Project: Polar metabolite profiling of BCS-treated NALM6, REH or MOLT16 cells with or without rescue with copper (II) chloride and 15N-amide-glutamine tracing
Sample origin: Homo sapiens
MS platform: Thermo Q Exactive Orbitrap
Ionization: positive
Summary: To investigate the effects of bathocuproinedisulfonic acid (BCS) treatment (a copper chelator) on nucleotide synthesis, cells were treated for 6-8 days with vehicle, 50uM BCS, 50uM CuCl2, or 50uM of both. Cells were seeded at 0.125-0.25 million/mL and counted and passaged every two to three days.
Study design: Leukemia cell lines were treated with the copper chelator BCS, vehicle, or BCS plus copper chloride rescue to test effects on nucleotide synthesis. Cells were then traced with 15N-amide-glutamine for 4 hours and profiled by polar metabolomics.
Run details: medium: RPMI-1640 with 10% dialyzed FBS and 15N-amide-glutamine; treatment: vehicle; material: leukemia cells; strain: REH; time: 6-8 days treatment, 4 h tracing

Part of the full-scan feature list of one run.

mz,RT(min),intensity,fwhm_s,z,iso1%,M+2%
124.051,6.82,2.2e5,22,-,-,-
178.123,6.82,1.7e5,24,-,-,-
145.097,6.82,1.5e5,10,-,-,-
203.139,6.82,9.4e4,18,-,-,-
160.097,6.82,9.2e4,25,-,-,-
161.092,6.82,7.5e4,44,-,-,-
206.104,6.82,6.7e4,31,-,-,-
124.123,6.84,2.4e5,44,-,-,-
134.081,6.84,1.4e5,22,-,-,-
102.128,6.84,1.1e5,35,-,-,-
209.077,6.84,8.1e4,49,-,-,-
496.939,6.89,7.8e4,40,-,-,-
836.908,6.94,4.6e5,19,1,35,-
630.046,6.96,7.8e4,25,-,-,-
722.506,6.99,9.8e4,31,-,-,-
252.047,6.99,7.6e4,18,-,-,-
77.091,7.04,7.3e5,16,-,-,-
168.077,7.04,2.1e5,21,-,-,-
90.091,7.04,1.6e5,15,-,-,-
123.097,7.04,1.1e5,16,-,-,-
232.042,7.04,9.5e4,24,-,-,-
513.086,7.04,6.7e4,34,-,-,-
72.081,7.06,3.7e5,18,-,-,-
177.088,7.06,2.4e5,18,-,-,-
302.242,7.06,1.2e5,27,-,-,-
852.882,7.06,1.1e5,18,-,-,-
518.257,7.06,9.4e4,34,-,-,-
721.503,7.09,2.1e5,36,-,-,-
444.379,7.09,1.7e5,37,1,26,-
440.942,7.11,2.8e5,21,1,17,-
132.095,7.11,2.5e5,21,-,-,-
436.142,7.11,1.4e5,15,-,-,-
408.970,7.11,1.1e5,13,-,-,-
804.939,7.11,9.5e4,16,-,-,-
140.002,7.14,1.1e5,28,-,-,-
197.001,7.19,7.4e5,27,-,-,-
181.029,7.19,4.2e5,25,-,-,-
116.066,7.19,3.1e5,9,-,-,-
206.078,7.19,2.8e5,21,-,-,-
220.094,7.19,1.6e5,15,-,-,-
222.055,7.19,1.1e5,24,-,-,-
161.165,7.19,1.1e5,22,-,-,-
183.062,7.19,1.1e5,24,-,-,-
166.052,7.19,1.0e5,24,-,-,-
238.027,7.19,8.7e4,15,-,-,-
462.361,7.19,7.1e4,27,-,-,-
99.079,7.21,8.3e5,21,-,-,-
176.140,7.21,1.3e5,24,-,-,-
205.191,7.21,7.7e4,15,-,-,-
155.974,7.24,1.4e5,31,-,-,-
243.110,7.24,9.6e4,10,-,-,-
261.143,7.26,1.9e5,9,-,-,-
241.154,7.26,1.8e5,18,-,-,-
160.133,7.26,1.6e5,15,-,-,-
289.102,7.26,1.3e5,9,-,-,-
271.092,7.26,1.3e5,9,-,-,-
806.937,7.26,1.1e5,7,-,-,-
371.053,7.26,1.0e5,9,-,-,-
273.071,7.26,9.6e4,10,-,-,-
388.986,7.26,9.5e4,7,-,-,-
361.123,7.26,9.2e4,12,-,-,-
244.080,7.26,8.3e4,37,-,-,-
277.054,7.26,7.2e4,10,-,-,-
202.071,7.29,6.6e5,15,-,-,-
99.055,7.29,6.1e5,6,-,-,-
168.012,7.29,5.2e5,10,-,-,-
217.082,7.29,4.3e5,10,-,-,-
130.050,7.29,4.0e5,12,-,-,-
367.004,7.29,4.0e5,10,-,-,-
214.032,7.29,3.1e5,10,-,-,-
119.081,7.29,3.0e5,7,-,-,-
190.108,7.29,2.8e5,12,-,-,-
116.104,7.29,2.8e5,7,-,-,-
187.108,7.29,2.6e5,10,-,-,-
211.054,7.29,2.6e5,7,-,-,-
116.078,7.29,1.9e5,13,-,-,-
199.072,7.29,1.6e5,7,-,-,-
120.056,7.29,1.6e5,71,-,-,-
98.047,7.29,1.6e5,12,-,-,-
248.112,7.29,1.4e5,13,-,-,-
276.070,7.29,1.3e5,10,-,-,-
256.081,7.29,1.3e5,10,-,-,-
319.112,7.29,1.3e5,9,-,-,-
116.062,7.29,1.3e5,12,-,-,-
190.084,7.29,1.2e5,9,-,-,-
163.112,7.29,1.2e5,363,-,-,-
109.040,7.29,1.2e5,10,-,-,-
245.076,7.29,1.1e5,10,-,-,-
179.082,7.29,1.0e5,13,-,-,-
186.076,7.29,1.0e5,10,-,-,-
98.068,7.29,9.5e4,15,-,-,-
315.081,7.29,9.1e4,12,-,-,-
172.142,7.29,9.1e4,13,-,-,-
152.017,7.29,8.9e4,22,-,-,-
186.040,7.29,8.8e4,10,-,-,-
146.165,7.29,8.8e4,22,-,-,-
116.083,7.29,8.5e4,10,-,-,-
192.124,7.29,8.3e4,27,-,-,-
121.088,7.29,8.1e4,13,-,-,-
176.128,7.29,8.1e4,7,-,-,-
